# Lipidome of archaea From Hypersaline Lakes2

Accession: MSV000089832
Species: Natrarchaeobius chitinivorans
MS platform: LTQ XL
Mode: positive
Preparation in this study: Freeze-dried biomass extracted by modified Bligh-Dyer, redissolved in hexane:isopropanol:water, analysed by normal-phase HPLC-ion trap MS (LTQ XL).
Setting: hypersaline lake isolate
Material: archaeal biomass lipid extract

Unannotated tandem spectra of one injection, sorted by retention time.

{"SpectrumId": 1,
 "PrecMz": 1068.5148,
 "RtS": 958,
 "peaks": {"345.098": 34, "431.196": 40, "449.203": 21, "517.241": 54, "535.234": 36, "584.849": 20, "603.231": 69, "604.324": 18, "621.303": 35, "689.291": 69, "690.397": 17, "707.126": 31, "775.257": 40, "793.221": 19, "861.243": 37, "947.204": 31, "965.369": 69, "966.421": 29, "1033.329": 37, "1034.397": 18, "1051.286": 100, "1052.430": 28}}

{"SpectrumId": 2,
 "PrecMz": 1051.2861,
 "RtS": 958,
 "peaks": {"345.273": 12, "431.039": 19, "449.179": 6, "498.957": 12, "517.193": 21, "535.292": 12, "603.310": 54, "604.304": 5, "621.273": 11, "689.303": 31, "690.410": 5, "707.305": 21, "708.273": 5, "757.226": 6, "775.281": 62, "793.276": 14, "861.358": 31, "946.839": 5, "947.456": 25, "965.247": 100, "1033.113": 28, "1033.802": 5}}

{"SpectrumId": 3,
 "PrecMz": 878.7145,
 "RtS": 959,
 "peaks": {"240.855": 82, "259.279": 24, "326.826": 100, "345.160": 33, "412.780": 59, "431.079": 37, "449.190": 21, "466.424": 30, "498.865": 44, "517.044": 34, "552.414": 37, "585.060": 24, "602.605": 23, "638.396": 28, "671.014": 49, "724.329": 29, "757.006": 27, "774.271": 22, "810.534": 23, "817.612": 30, "842.983": 58, "861.525": 27}}

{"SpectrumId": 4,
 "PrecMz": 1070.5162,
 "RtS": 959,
 "peaks": {"345.221": 21, "431.234": 27, "449.210": 12, "517.220": 34, "535.156": 20, "603.202": 45, "604.185": 16, "621.279": 22, "689.223": 36, "690.280": 15, "707.283": 19, "775.352": 30, "776.338": 13, "793.224": 13, "861.323": 21, "947.253": 17, "965.315": 42, "966.335": 20, "1033.292": 26, "1034.410": 13, "1051.367": 100, "1052.332": 39}}

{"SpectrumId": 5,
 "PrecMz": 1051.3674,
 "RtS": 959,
 "peaks": {"259.117": 7, "345.204": 14, "431.190": 22, "449.293": 16, "499.034": 7, "517.134": 21, "535.316": 20, "603.375": 80, "621.177": 24, "689.281": 56, "707.390": 20, "708.292": 8, "757.235": 9, "775.206": 47, "793.215": 16, "861.176": 38, "879.181": 9, "947.357": 38, "965.406": 100, "966.457": 9, "1033.289": 53, "1034.451": 11}}

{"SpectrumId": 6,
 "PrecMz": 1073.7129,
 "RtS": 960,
 "peaks": {"604.353": 14, "625.354": 16, "643.511": 23, "690.294": 13, "691.286": 12, "711.420": 14, "729.408": 18, "778.341": 12, "797.436": 18, "815.525": 27, "883.563": 29, "901.516": 17, "968.309": 24, "969.456": 21, "987.660": 16, "1035.749": 18, "1036.646": 100, "1037.724": 26, "1053.779": 23, "1054.433": 89, "1055.329": 25, "1071.031": 13}}

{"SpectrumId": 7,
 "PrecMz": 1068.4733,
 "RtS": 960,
 "peaks": {"345.214": 31, "431.255": 48, "449.155": 16, "517.187": 49, "535.168": 31, "603.242": 69, "604.416": 19, "621.227": 27, "671.082": 20, "689.191": 50, "690.319": 16, "707.309": 23, "775.399": 43, "793.303": 20, "861.227": 34, "947.294": 25, "965.246": 56, "966.385": 23, "1033.158": 41, "1034.326": 21, "1051.250": 100, "1052.307": 29}}

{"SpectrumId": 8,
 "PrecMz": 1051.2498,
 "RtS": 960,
 "peaks": {"241.176": 8, "345.270": 26, "431.237": 13, "449.119": 25, "498.915": 14, "517.320": 36, "535.188": 8, "585.101": 16, "603.203": 54, "621.137": 21, "689.259": 60, "707.365": 30, "757.030": 16, "775.200": 43, "793.125": 47, "861.242": 48, "879.386": 9, "947.346": 62, "965.392": 100, "966.156": 9, "1033.226": 50, "1034.413": 13}}

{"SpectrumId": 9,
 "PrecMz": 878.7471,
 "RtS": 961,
 "peaks": {"241.009": 100, "326.928": 86, "412.988": 30, "431.045": 40, "449.385": 23, "498.744": 54, "517.290": 49, "535.298": 20, "552.479": 31, "584.897": 51, "603.414": 41, "638.383": 57, "670.978": 57, "688.324": 29, "724.474": 32, "757.143": 25, "774.540": 29, "775.501": 21, "817.981": 20, "843.011": 61, "861.036": 24, "861.919": 28}}

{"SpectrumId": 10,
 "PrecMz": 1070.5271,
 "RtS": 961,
 "peaks": {"345.179": 19, "431.232": 25, "449.111": 10, "517.227": 30, "535.115": 20, "603.189": 44, "604.214": 13, "621.323": 18, "689.212": 32, "707.290": 20, "775.331": 32, "776.279": 10, "793.249": 11, "861.312": 18, "947.292": 18, "965.255": 41, "966.298": 19, "1033.300": 22, "1034.339": 14, "1035.763": 12, "1051.255": 100, "1052.287": 40}}

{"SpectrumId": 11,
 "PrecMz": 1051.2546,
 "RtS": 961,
 "peaks": {"259.229": 8, "345.183": 31, "363.186": 17, "431.047": 20, "449.294": 10, "499.036": 14, "517.140": 46, "535.262": 30, "603.325": 77, "604.034": 7, "621.255": 21, "689.251": 81, "707.345": 36, "775.305": 58, "793.459": 33, "861.488": 45, "879.198": 16, "928.926": 8, "947.388": 53, "965.172": 100, "1033.185": 82, "1034.260": 8}}

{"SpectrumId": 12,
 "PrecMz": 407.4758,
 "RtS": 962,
 "peaks": {"239.124": 1, "360.380": 100, "361.386": 22, "405.252": 12}}

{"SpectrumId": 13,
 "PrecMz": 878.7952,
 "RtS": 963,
 "peaks": {"240.900": 66, "259.122": 21, "326.962": 100, "345.226": 33, "368.453": 29, "431.348": 41, "466.299": 28, "498.945": 45, "517.147": 29, "552.427": 33, "584.859": 38, "621.263": 26, "638.294": 30, "671.064": 30, "688.757": 25, "724.482": 24, "757.171": 44, "758.203": 22, "826.959": 33, "843.025": 49, "844.157": 23, "861.733": 22}}

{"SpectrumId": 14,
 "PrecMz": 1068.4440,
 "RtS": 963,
 "peaks": {"345.207": 37, "431.239": 41, "449.131": 17, "498.961": 15, "517.201": 54, "535.142": 27, "603.234": 79, "604.224": 18, "621.289": 35, "671.021": 18, "689.188": 53, "707.345": 26, "775.272": 54, "776.310": 16, "861.297": 33, "879.330": 16, "947.287": 32, "965.260": 63, "966.237": 27, "1033.323": 46, "1051.186": 100, "1052.322": 35}}

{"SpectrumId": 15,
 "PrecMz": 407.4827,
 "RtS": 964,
 "peaks": {"239.274": 1, "360.385": 100, "361.414": 26, "391.392": 2, "405.319": 10}}

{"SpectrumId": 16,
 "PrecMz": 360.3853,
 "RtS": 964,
 "peaks": {"282.056": 12, "343.387": 100, "345.260": 50}}

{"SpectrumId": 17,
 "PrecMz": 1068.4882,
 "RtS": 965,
 "peaks": {"345.197": 29, "431.287": 52, "449.285": 25, "517.264": 69, "535.129": 38, "585.002": 17, "603.181": 81, "604.368": 18, "621.199": 35, "689.178": 56, "690.299": 20, "707.182": 29, "775.172": 63, "776.185": 20, "793.320": 22, "861.232": 38, "947.277": 28, "965.296": 75, "966.282": 26, "1033.367": 45, "1051.249": 100, "1052.302": 34}}

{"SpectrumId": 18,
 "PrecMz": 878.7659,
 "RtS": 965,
 "peaks": {"240.889": 86, "326.882": 100, "345.158": 44, "412.748": 34, "431.162": 39, "449.258": 38, "466.341": 21, "498.843": 44, "517.157": 27, "535.129": 28, "552.237": 35, "585.063": 29, "602.514": 19, "603.504": 36, "638.357": 20, "671.143": 35, "689.232": 36, "724.440": 33, "731.517": 23, "756.890": 26, "826.803": 21, "842.852": 46}}

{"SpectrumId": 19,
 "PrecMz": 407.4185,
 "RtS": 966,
 "peaks": {"360.422": 100, "391.345": 1, "405.284": 8}}

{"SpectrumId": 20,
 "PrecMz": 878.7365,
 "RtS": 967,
 "peaks": {"241.072": 92, "327.053": 100, "345.253": 55, "413.133": 33, "431.350": 50, "449.261": 43, "466.098": 30, "498.721": 60, "517.217": 51, "552.515": 30, "577.700": 38, "584.538": 36, "602.778": 68, "603.609": 30, "638.514": 47, "671.020": 44, "724.451": 28, "756.913": 48, "758.070": 38, "784.059": 34, "859.823": 51, "860.878": 39}}

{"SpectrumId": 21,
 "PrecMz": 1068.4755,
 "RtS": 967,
 "peaks": {"345.147": 34, "431.254": 43, "449.156": 16, "517.254": 48, "535.190": 35, "603.196": 75, "604.260": 17, "621.236": 31, "671.088": 17, "689.219": 53, "707.213": 30, "775.145": 52, "793.276": 20, "861.314": 34, "947.314": 31, "948.393": 16, "965.300": 70, "966.420": 24, "1033.265": 35, "1034.450": 18, "1051.262": 100, "1052.393": 35}}

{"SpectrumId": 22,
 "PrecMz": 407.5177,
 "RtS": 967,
 "peaks": {"360.401": 100, "361.440": 24, "362.441": 3, "389.391": 1, "405.238": 7}}

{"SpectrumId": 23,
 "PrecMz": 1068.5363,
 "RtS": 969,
 "peaks": {"345.137": 30, "431.152": 37, "449.254": 17, "517.149": 49, "535.228": 34, "603.195": 60, "604.159": 18, "621.322": 31, "670.923": 15, "689.259": 56, "690.353": 22, "707.192": 28, "775.286": 48, "793.226": 19, "861.287": 33, "947.232": 20, "965.280": 57, "966.314": 26, "1033.171": 36, "1034.232": 19, "1051.322": 100, "1052.435": 30}}

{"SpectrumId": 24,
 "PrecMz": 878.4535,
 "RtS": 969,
 "peaks": {"241.177": 91, "259.159": 48, "326.948": 100, "345.217": 40, "431.213": 43, "466.294": 53, "499.584": 39, "517.383": 49, "535.223": 39, "552.256": 42, "579.644": 33, "584.906": 54, "602.431": 35, "638.376": 35, "724.388": 33, "731.461": 38, "757.136": 50, "826.895": 46, "842.972": 82, "859.173": 30, "861.249": 62, "876.912": 32}}

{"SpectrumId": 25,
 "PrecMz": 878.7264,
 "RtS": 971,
 "peaks": {"241.058": 100, "326.957": 60, "345.101": 33, "412.707": 46, "431.201": 33, "499.232": 44, "517.319": 37, "577.708": 30, "584.941": 48, "603.424": 54, "671.387": 30, "688.998": 25, "757.374": 40, "774.436": 20, "810.360": 21, "827.011": 28, "843.003": 26, "859.709": 68, "860.922": 49, "861.981": 58, "876.454": 29, "878.720": 42}}

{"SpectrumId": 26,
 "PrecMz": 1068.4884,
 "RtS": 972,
 "peaks": {"345.167": 23, "431.230": 33, "449.334": 15, "499.005": 12, "517.188": 39, "535.234": 24, "585.060": 14, "603.254": 59, "604.295": 13, "621.295": 31, "689.218": 45, "690.335": 13, "707.318": 23, "775.281": 43, "793.338": 18, "861.303": 23, "947.183": 23, "965.220": 52, "966.338": 26, "1033.332": 34, "1051.368": 100, "1052.296": 25}}

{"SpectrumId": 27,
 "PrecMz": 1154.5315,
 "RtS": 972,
 "peaks": {"345.218": 46, "431.294": 64, "449.229": 27, "517.250": 82, "535.159": 38, "603.256": 89, "621.247": 42, "670.981": 27, "689.170": 100, "690.138": 26, "707.353": 37, "775.262": 66, "793.265": 41, "861.174": 50, "947.345": 54, "1033.338": 37, "1051.073": 73, "1052.331": 36, "1119.290": 68, "1120.486": 27, "1137.388": 86, "1138.250": 25}}

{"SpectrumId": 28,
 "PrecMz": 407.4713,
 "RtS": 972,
 "peaks": {"360.411": 100, "389.276": 1, "405.224": 4}}

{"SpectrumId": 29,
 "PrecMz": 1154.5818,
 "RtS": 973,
 "peaks": {"345.178": 40, "431.251": 57, "517.262": 49, "535.298": 28, "585.001": 21, "603.273": 76, "621.205": 37, "689.186": 86, "707.146": 31, "775.162": 53, "776.348": 22, "793.242": 24, "861.174": 41, "879.241": 19, "947.182": 29, "1033.337": 28, "1051.319": 70, "1052.386": 30, "1119.372": 56, "1120.454": 25, "1137.279": 100, "1138.472": 29}}

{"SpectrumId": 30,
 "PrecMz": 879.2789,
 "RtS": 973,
 "peaks": {"240.937": 47, "326.989": 64, "345.160": 25, "431.087": 27, "449.382": 16, "498.776": 28, "517.278": 20, "535.393": 24, "577.712": 29, "584.981": 21, "603.112": 17, "638.394": 33, "688.951": 27, "756.961": 24, "774.937": 17, "810.643": 20, "843.329": 26, "859.854": 17, "860.902": 24, "862.193": 37, "863.488": 17, "877.469": 100}}

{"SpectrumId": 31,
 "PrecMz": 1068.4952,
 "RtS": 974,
 "peaks": {"345.248": 22, "406.455": 19, "431.223": 38, "449.298": 21, "517.286": 42, "535.244": 28, "603.214": 65, "604.176": 22, "621.357": 29, "689.257": 61, "690.190": 17, "707.293": 22, "775.204": 51, "861.289": 32, "879.313": 16, "947.277": 25, "965.244": 68, "966.349": 25, "1033.313": 41, "1034.316": 19, "1051.258": 100, "1052.385": 32}}

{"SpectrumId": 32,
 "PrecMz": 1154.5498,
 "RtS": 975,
 "peaks": {"345.199": 52, "431.222": 62, "499.027": 23, "517.182": 76, "535.214": 33, "603.258": 83, "621.262": 43, "670.867": 27, "689.222": 90, "690.306": 29, "707.269": 40, "775.209": 60, "776.288": 23, "793.304": 33, "861.263": 49, "947.254": 32, "1033.247": 38, "1051.306": 96, "1052.285": 24, "1119.277": 51, "1137.311": 100, "1138.287": 26}}

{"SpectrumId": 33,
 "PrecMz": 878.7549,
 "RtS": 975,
 "peaks": {"240.886": 100, "326.289": 32, "327.014": 68, "345.187": 64, "368.355": 61, "431.126": 42, "449.154": 32, "517.138": 56, "577.607": 67, "579.631": 56, "584.706": 42, "603.459": 34, "671.102": 39, "689.234": 39, "775.184": 33, "828.265": 48, "842.960": 33, "843.686": 41, "858.917": 40, "859.881": 36, "861.141": 63, "862.092": 63}}

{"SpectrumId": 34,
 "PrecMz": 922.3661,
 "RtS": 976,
 "peaks": {"241.052": 100, "326.968": 94, "345.208": 61, "413.192": 50, "431.098": 51, "498.905": 44, "517.105": 54, "537.563": 49, "538.627": 34, "552.282": 54, "560.038": 40, "584.980": 63, "621.336": 42, "638.300": 58, "670.976": 77, "689.052": 46, "724.507": 45, "758.496": 35, "843.086": 46, "887.797": 47, "902.653": 50, "904.598": 42}}

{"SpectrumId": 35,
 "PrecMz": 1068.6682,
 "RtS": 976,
 "peaks": {"345.271": 41, "406.451": 32, "431.190": 49, "517.219": 69, "535.072": 35, "603.318": 59, "604.373": 22, "621.318": 29, "689.177": 78, "690.244": 29, "707.331": 31, "775.163": 60, "813.799": 20, "861.304": 41, "879.301": 23, "947.312": 40, "965.359": 78, "966.422": 29, "1033.306": 45, "1050.766": 39, "1051.366": 100, "1052.214": 40}}

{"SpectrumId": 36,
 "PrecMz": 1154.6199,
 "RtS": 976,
 "peaks": {"345.164": 44, "431.175": 66, "517.233": 73, "535.206": 39, "603.279": 87, "604.368": 25, "621.205": 44, "671.089": 26, "689.194": 93, "690.364": 28, "707.312": 33, "775.296": 65, "793.209": 27, "861.296": 54, "947.212": 37, "1033.223": 36, "1051.256": 73, "1052.377": 34, "1119.249": 49, "1120.377": 30, "1137.266": 100, "1138.319": 25}}

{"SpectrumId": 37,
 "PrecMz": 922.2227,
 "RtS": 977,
 "peaks": {"240.821": 100, "259.247": 30, "326.978": 56, "345.226": 35, "412.839": 52, "431.259": 31, "498.854": 35, "516.965": 34, "535.265": 31, "537.652": 41, "552.369": 25, "603.101": 42, "638.419": 25, "670.771": 33, "689.303": 26, "724.290": 37, "756.904": 26, "774.865": 31, "810.277": 26, "842.972": 33, "885.594": 27, "904.008": 34}}

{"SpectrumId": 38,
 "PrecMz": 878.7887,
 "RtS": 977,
 "peaks": {"240.952": 82, "327.050": 86, "345.259": 52, "368.433": 56, "413.663": 28, "431.490": 27, "466.381": 30, "517.141": 42, "552.120": 31, "577.706": 94, "584.992": 34, "603.534": 65, "671.449": 48, "689.001": 27, "724.526": 36, "756.941": 32, "842.540": 33, "843.454": 49, "844.809": 26, "859.333": 100, "861.049": 46, "876.742": 46}}

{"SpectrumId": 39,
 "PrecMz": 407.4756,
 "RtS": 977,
 "peaks": {"360.399": 100, "361.427": 24, "389.343": 1, "405.313": 2}}

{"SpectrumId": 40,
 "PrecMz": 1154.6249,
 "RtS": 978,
 "peaks": {"345.256": 42, "431.154": 56, "517.199": 71, "535.232": 33, "585.097": 23, "603.256": 92, "621.228": 44, "689.280": 75, "690.327": 29, "707.208": 36, "756.954": 23, "775.248": 55, "793.170": 38, "861.128": 42, "879.228": 23, "947.342": 34, "1033.262": 34, "1051.363": 70, "1052.361": 30, "1119.335": 56, "1137.331": 100, "1138.367": 32}}

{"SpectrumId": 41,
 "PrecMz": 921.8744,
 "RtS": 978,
 "peaks": {"240.919": 83, "259.084": 27, "326.862": 100, "345.270": 73, "363.208": 30, "431.099": 42, "448.361": 29, "449.234": 45, "466.156": 40, "499.063": 41, "517.263": 54, "535.269": 36, "537.593": 50, "585.068": 68, "603.487": 28, "638.320": 43, "670.933": 38, "688.729": 33, "756.943": 78, "870.159": 33, "903.262": 28, "903.870": 35}}

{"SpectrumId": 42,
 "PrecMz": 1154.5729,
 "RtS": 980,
 "peaks": {"326.908": 24, "345.203": 42, "431.217": 73, "517.158": 72, "535.213": 34, "603.291": 85, "621.216": 50, "671.037": 24, "689.229": 100, "690.274": 24, "707.183": 41, "775.275": 70, "776.321": 29, "793.256": 39, "861.160": 57, "879.277": 26, "947.187": 44, "1033.279": 50, "1051.344": 89, "1052.288": 36, "1119.248": 44, "1137.266": 92}}

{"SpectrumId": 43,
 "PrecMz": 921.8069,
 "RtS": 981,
 "peaks": {"241.138": 100, "326.339": 26, "327.024": 89, "345.214": 41, "412.707": 47, "431.240": 56, "449.262": 41, "466.320": 36, "499.132": 46, "517.366": 35, "535.150": 27, "537.523": 30, "552.325": 26, "584.947": 45, "638.479": 27, "670.879": 57, "724.424": 52, "732.164": 29, "757.134": 34, "810.531": 30, "901.834": 27, "903.551": 43}}

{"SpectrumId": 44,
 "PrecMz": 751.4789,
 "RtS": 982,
 "peaks": {"233.238": 3, "338.370": 5, "350.390": 18, "369.451": 87, "384.404": 6, "406.228": 5, "407.236": 3, "532.100": 2, "572.743": 3, "589.949": 3, "590.713": 3, "705.650": 2, "715.285": 2, "716.804": 2, "717.773": 3, "731.871": 6, "732.740": 9, "733.834": 10, "734.696": 15, "735.576": 2, "748.650": 100, "749.661": 54}}

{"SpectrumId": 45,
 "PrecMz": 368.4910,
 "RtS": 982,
 "peaks": {"98.126": 3, "135.068": 4, "139.104": 10, "153.155": 10, "165.215": 15, "171.170": 5, "181.142": 7, "183.195": 4, "203.147": 4, "205.201": 5, "211.162": 3, "221.261": 4, "233.167": 6, "239.221": 12, "291.320": 3, "313.300": 5, "348.697": 10, "351.365": 100, "352.422": 22, "366.763": 4}}

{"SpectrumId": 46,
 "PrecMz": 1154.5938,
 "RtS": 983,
 "peaks": {"345.199": 44, "431.212": 61, "498.909": 26, "517.208": 63, "535.209": 26, "603.205": 89, "604.245": 21, "621.269": 37, "689.202": 85, "707.249": 39, "775.282": 61, "776.280": 24, "793.249": 30, "861.339": 54, "879.256": 21, "947.294": 38, "1033.248": 30, "1051.250": 80, "1052.344": 32, "1119.299": 41, "1120.369": 23, "1137.415": 100}}

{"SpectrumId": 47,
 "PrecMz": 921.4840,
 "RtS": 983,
 "peaks": {"240.993": 94, "326.898": 100, "345.231": 52, "412.661": 39, "431.243": 60, "449.277": 30, "466.263": 26, "498.973": 58, "517.189": 42, "535.246": 25, "552.401": 39, "584.944": 54, "602.514": 27, "645.655": 28, "670.954": 59, "724.317": 44, "756.773": 30, "810.406": 28, "818.008": 27, "861.081": 27, "869.906": 25, "896.332": 38}}

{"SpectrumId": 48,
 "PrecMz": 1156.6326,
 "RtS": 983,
 "peaks": {"345.247": 31, "431.270": 38, "517.172": 50, "535.192": 27, "603.171": 58, "604.202": 20, "621.214": 30, "689.210": 62, "690.203": 22, "707.250": 27, "775.293": 45, "776.303": 19, "793.310": 27, "861.274": 40, "947.316": 26, "1033.267": 24, "1051.250": 51, "1052.336": 24, "1119.256": 29, "1120.292": 23, "1137.304": 100, "1138.364": 52}}

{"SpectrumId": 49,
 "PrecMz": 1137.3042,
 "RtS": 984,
 "peaks": {"345.220": 19, "431.322": 33, "517.335": 36, "584.858": 9, "603.165": 64, "621.184": 25, "671.008": 16, "689.234": 54, "707.445": 29, "775.341": 53, "776.526": 11, "793.194": 9, "861.334": 29, "862.265": 9, "879.371": 34, "947.210": 28, "1032.652": 9, "1033.342": 23, "1051.378": 100, "1052.469": 14, "1119.371": 37, "1120.352": 15}}

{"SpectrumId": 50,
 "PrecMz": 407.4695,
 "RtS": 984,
 "peaks": {"360.419": 100, "362.422": 3, "389.350": 1, "405.216": 1}}

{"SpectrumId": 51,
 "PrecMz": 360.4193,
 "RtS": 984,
 "peaks": {"180.318": 14, "345.590": 100, "358.355": 57}}

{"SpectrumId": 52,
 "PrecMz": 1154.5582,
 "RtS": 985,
 "peaks": {"345.117": 44, "431.195": 65, "517.241": 73, "535.164": 31, "584.902": 30, "603.292": 100, "621.231": 47, "670.957": 31, "689.237": 98, "690.400": 25, "707.210": 38, "775.229": 76, "793.116": 43, "861.206": 61, "947.181": 36, "1033.261": 40, "1051.324": 91, "1052.345": 32, "1119.405": 48, "1120.415": 30, "1137.314": 79, "1138.400": 30}}

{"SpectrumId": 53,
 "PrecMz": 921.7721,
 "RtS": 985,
 "peaks": {"241.211": 51, "259.255": 23, "326.868": 100, "413.217": 27, "431.264": 34, "449.172": 25, "466.227": 23, "498.924": 32, "517.369": 23, "534.905": 26, "552.380": 47, "585.037": 29, "638.276": 29, "670.423": 24, "671.033": 26, "724.408": 27, "731.918": 25, "757.068": 50, "810.468": 21, "826.942": 26, "843.116": 36, "861.439": 25}}

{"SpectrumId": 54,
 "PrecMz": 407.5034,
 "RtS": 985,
 "peaks": {"233.015": 3, "239.106": 3, "281.331": 2, "291.321": 2, "361.417": 100, "362.441": 14, "363.397": 2, "375.302": 2, "388.197": 1, "389.218": 3, "390.267": 2, "391.459": 4, "405.475": 6}}

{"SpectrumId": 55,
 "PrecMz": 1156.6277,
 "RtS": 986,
 "peaks": {"345.277": 20, "431.304": 36, "517.286": 45, "535.145": 19, "585.079": 17, "603.215": 42, "604.331": 16, "621.199": 25, "671.023": 16, "689.224": 50, "690.335": 21, "775.223": 39, "793.231": 15, "861.257": 29, "947.231": 21, "1033.294": 19, "1051.290": 49, "1052.506": 24, "1119.370": 28, "1120.410": 18, "1137.214": 100, "1138.364": 38}}

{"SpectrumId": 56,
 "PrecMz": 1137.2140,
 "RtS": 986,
 "peaks": {"345.267": 19, "431.235": 18, "449.217": 14, "517.321": 29, "535.240": 20, "603.287": 47, "621.145": 13, "689.117": 59, "707.226": 10, "756.743": 11, "775.391": 25, "776.267": 10, "793.346": 40, "861.265": 51, "879.411": 24, "928.808": 11, "947.184": 33, "1033.335": 27, "1051.288": 100, "1052.374": 17, "1101.379": 12, "1119.351": 63}}

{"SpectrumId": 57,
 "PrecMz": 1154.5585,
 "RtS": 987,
 "peaks": {"345.183": 54, "431.170": 61, "498.877": 28, "517.212": 88, "535.245": 36, "585.019": 34, "603.222": 88, "621.173": 36, "670.896": 29, "689.277": 100, "707.188": 47, "775.223": 69, "793.311": 32, "861.105": 53, "862.326": 31, "947.211": 44, "1033.270": 37, "1051.352": 74, "1052.435": 31, "1119.348": 60, "1137.259": 93, "1138.396": 30}}

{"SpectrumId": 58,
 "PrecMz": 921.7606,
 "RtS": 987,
 "peaks": {"241.164": 69, "326.944": 100, "345.116": 38, "412.663": 38, "431.253": 43, "449.159": 35, "466.230": 22, "498.724": 37, "516.937": 23, "535.349": 42, "537.611": 32, "552.302": 23, "585.044": 47, "602.724": 27, "603.484": 22, "638.361": 31, "671.234": 33, "724.448": 29, "731.563": 36, "756.911": 35, "774.887": 24, "870.639": 24}}

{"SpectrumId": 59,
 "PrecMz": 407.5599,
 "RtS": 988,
 "peaks": {"239.222": 1, "360.348": 100, "361.389": 21}}

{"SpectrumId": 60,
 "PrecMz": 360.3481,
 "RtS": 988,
 "peaks": {"234.047": 17, "343.483": 100}}

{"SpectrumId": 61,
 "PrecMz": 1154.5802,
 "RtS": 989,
 "peaks": {"345.170": 47, "431.107": 57, "517.235": 61, "535.232": 35, "584.891": 34, "603.256": 100, "604.247": 26, "621.210": 38, "670.971": 27, "689.308": 78, "707.273": 32, "775.337": 67, "793.237": 32, "861.270": 43, "947.258": 40, "965.258": 26, "1033.178": 42, "1051.325": 80, "1119.211": 46, "1120.396": 29, "1137.352": 89, "1138.423": 25}}

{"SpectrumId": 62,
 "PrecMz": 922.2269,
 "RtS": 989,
 "peaks": {"240.960": 83, "326.849": 100, "345.144": 57, "412.878": 38, "431.115": 25, "449.280": 27, "498.936": 45, "517.467": 24, "537.525": 32, "552.497": 28, "584.979": 30, "638.461": 49, "670.994": 51, "688.672": 29, "724.467": 26, "775.269": 22, "826.872": 23, "843.288": 22, "844.088": 21, "870.480": 31, "896.570": 22, "903.493": 30}}

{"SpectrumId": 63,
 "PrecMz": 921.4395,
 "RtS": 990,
 "peaks": {"240.926": 100, "326.875": 98, "345.370": 48, "412.699": 43, "431.232": 31, "449.110": 38, "498.790": 35, "517.151": 33, "535.321": 33, "537.742": 33, "584.890": 50, "603.287": 32, "638.382": 27, "646.471": 28, "671.162": 45, "689.276": 33, "724.266": 30, "756.994": 33, "843.077": 35, "870.252": 28, "901.612": 42, "919.804": 31}}
